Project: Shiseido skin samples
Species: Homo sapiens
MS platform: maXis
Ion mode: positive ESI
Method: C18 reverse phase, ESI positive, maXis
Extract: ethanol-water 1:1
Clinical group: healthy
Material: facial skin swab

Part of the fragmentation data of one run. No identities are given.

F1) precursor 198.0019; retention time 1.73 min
msms <- data.frame(mz = c(139.0364, 139.0633, 166.0634, 174.9796, 175.9720, 177.2094, 178.9748, 188.9730, 192.9812, 198.0002),
  intensity = c(0.24, 0.04, 0.35, 1.00, 0.18, 0.16, 0.23, 0.21, 0.34, 0.61))

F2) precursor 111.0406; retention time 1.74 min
msms <- data.frame(mz = c(79.0168, 87.0052, 92.9868, 97.0295, 97.0713, 100.0317, 102.0314, 109.0393),
  intensity = c(1.00, 0.28, 0.13, 0.70, 0.09, 0.27, 0.28, 0.30))

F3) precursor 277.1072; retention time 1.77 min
msms <- data.frame(mz = c(86.0962, 186.0641, 194.9020, 198.9297, 200.9252, 209.0812, 216.9474, 221.9150, 224.9007, 229.9617, 230.9269, 234.9513, 237.0673, 248.9375, 249.1014, 252.9623, 253.9337, 254.9770, 257.9670, 258.9196, 259.0826, 259.1977, 259.9678, 265.9262, 266.1199, 266.9493, 267.1397, 269.9200, 270.9695, 277.1055),
  intensity = c(0.04, 0.04, 0.05, 0.08, 0.05, 0.03, 0.10, 0.01, 0.13, 0.08, 0.14, 0.28, 0.06, 0.07, 0.04, 0.26, 0.05, 0.06, 0.12, 0.01, 0.02, 0.03, 0.03, 0.03, 0.03, 0.11, 0.02, 0.05, 0.02, 1.00))

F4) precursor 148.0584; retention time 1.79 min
msms <- data.frame(mz = c(84.9589, 87.0287, 87.0722, 123.9620, 125.0010, 126.0440, 130.0078, 130.9874, 137.0028, 139.0545, 148.0579),
  intensity = c(0.21, 0.14, 0.13, 0.09, 0.10, 0.02, 0.13, 0.10, 0.05, 1.00, 0.14))

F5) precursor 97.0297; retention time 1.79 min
msms <- data.frame(mz = c(96.0431, 97.0090, 97.0453),
  intensity = c(0.31, 1.00, 0.53))

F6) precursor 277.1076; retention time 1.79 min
msms <- data.frame(mz = c(170.9584, 181.0350, 194.9106, 198.9332, 212.9193, 213.9174, 214.9212, 216.9380, 234.9524, 235.9275, 236.9521, 243.9828, 248.9404, 252.9555, 253.9631, 254.9685, 257.9724, 258.0892, 258.9368, 259.9634, 260.9121, 260.9594, 266.9505, 267.9525, 268.1373, 269.9239, 270.9741, 274.9452, 275.0797, 275.1144, 275.2840, 277.1065),
  intensity = c(0.04, 0.01, 0.08, 0.03, 0.07, 0.03, 0.02, 0.03, 0.12, 0.04, 0.03, 0.05, 0.12, 0.04, 0.06, 0.03, 0.10, 0.05, 0.04, 0.04, 0.07, 0.01, 0.09, 0.03, 0.03, 0.03, 0.02, 0.04, 0.03, 0.04, 0.03, 1.00))

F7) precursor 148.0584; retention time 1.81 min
msms <- data.frame(mz = c(87.0420, 88.9519, 95.0459, 105.0232, 113.0358, 117.0378, 120.9819, 127.0422, 127.9914, 129.0176, 130.0092, 130.9874, 139.0518, 142.9834, 148.0558),
  intensity = c(0.05, 0.06, 0.05, 0.08, 0.06, 0.08, 0.04, 0.08, 0.07, 0.06, 0.05, 0.06, 1.00, 0.06, 0.37))

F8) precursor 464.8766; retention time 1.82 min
msms <- data.frame(mz = c(110.0835, 167.0701, 222.0304, 273.0872, 290.8946, 316.8491, 317.3062, 326.0377, 332.8622, 334.8589, 338.8900, 342.8300, 350.8749, 354.0387, 361.0291, 368.8962, 369.8870, 374.8214, 379.8785, 392.8233, 392.8730, 395.8816, 399.3537, 410.8492, 412.8508, 415.8385, 424.6625, 424.8242, 427.5001, 428.8533, 429.8532, 441.4817, 444.8127, 446.8592, 452.9214, 464.8781),
  intensity = c(0.15, 0.18, 0.14, 0.15, 0.31, 0.15, 0.14, 0.16, 0.22, 0.16, 0.22, 0.23, 0.21, 0.16, 0.14, 0.21, 0.21, 0.42, 0.20, 0.35, 0.21, 0.15, 0.14, 0.48, 0.17, 0.20, 0.23, 0.14, 0.23, 0.62, 0.23, 0.26, 0.21, 0.52, 0.15, 1.00))

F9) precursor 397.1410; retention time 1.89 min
msms <- data.frame(mz = c(102.0530, 171.0338, 207.0572, 216.8837, 219.0542, 237.0702, 239.1583, 250.9400, 251.0837, 263.0858, 271.9320, 277.0718, 281.0893, 284.8663, 284.8976, 290.1588, 292.9026, 307.1057, 307.3015, 308.9093, 329.3996, 343.1214, 349.1181, 351.1335, 351.1969, 352.1406, 355.8678, 364.8716, 368.8933, 374.0865, 374.8719, 377.8735, 379.0049, 388.8942, 394.8825, 395.2489),
  intensity = c(0.03, 0.03, 0.03, 0.07, 0.07, 0.04, 0.05, 0.03, 0.03, 0.17, 0.04, 0.04, 0.03, 0.03, 0.05, 0.03, 0.05, 0.14, 0.04, 0.06, 0.04, 0.03, 0.03, 1.00, 0.04, 0.14, 0.03, 0.06, 0.06, 0.06, 0.05, 0.03, 0.05, 0.03, 0.03, 0.03))

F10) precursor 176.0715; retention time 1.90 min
msms <- data.frame(mz = c(100.9906, 106.0384, 131.0408, 133.9339, 140.9581, 141.0517, 148.0291, 154.0566, 154.0777, 156.9692, 157.0207, 158.0145, 158.1150, 158.9699, 172.9655, 176.0712),
  intensity = c(0.04, 0.02, 0.04, 0.02, 0.04, 0.08, 0.04, 0.11, 0.07, 0.13, 0.04, 0.04, 0.03, 0.08, 0.05, 1.00))

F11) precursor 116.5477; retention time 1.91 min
msms <- data.frame(mz = c(79.9445, 97.9940, 98.0738),
  intensity = c(0.86, 1.00, 0.78))

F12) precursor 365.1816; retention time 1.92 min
msms <- data.frame(mz = c(137.0954, 167.0056, 191.0587, 195.0664, 203.1393, 225.0642, 231.1607, 280.8531, 291.1428, 300.8977, 303.1382, 303.1996, 304.1709, 317.0916, 320.8289, 321.0174, 321.1263, 334.0269, 336.3663, 336.9086, 342.8098, 346.9065, 349.2599, 353.8961, 362.1628, 365.1770),
  intensity = c(0.04, 0.06, 0.03, 0.06, 0.05, 0.04, 0.05, 0.07, 0.04, 0.05, 0.05, 0.04, 0.05, 0.03, 0.04, 0.11, 0.03, 0.05, 0.07, 0.03, 0.01, 0.01, 0.01, 0.04, 0.05, 1.00))
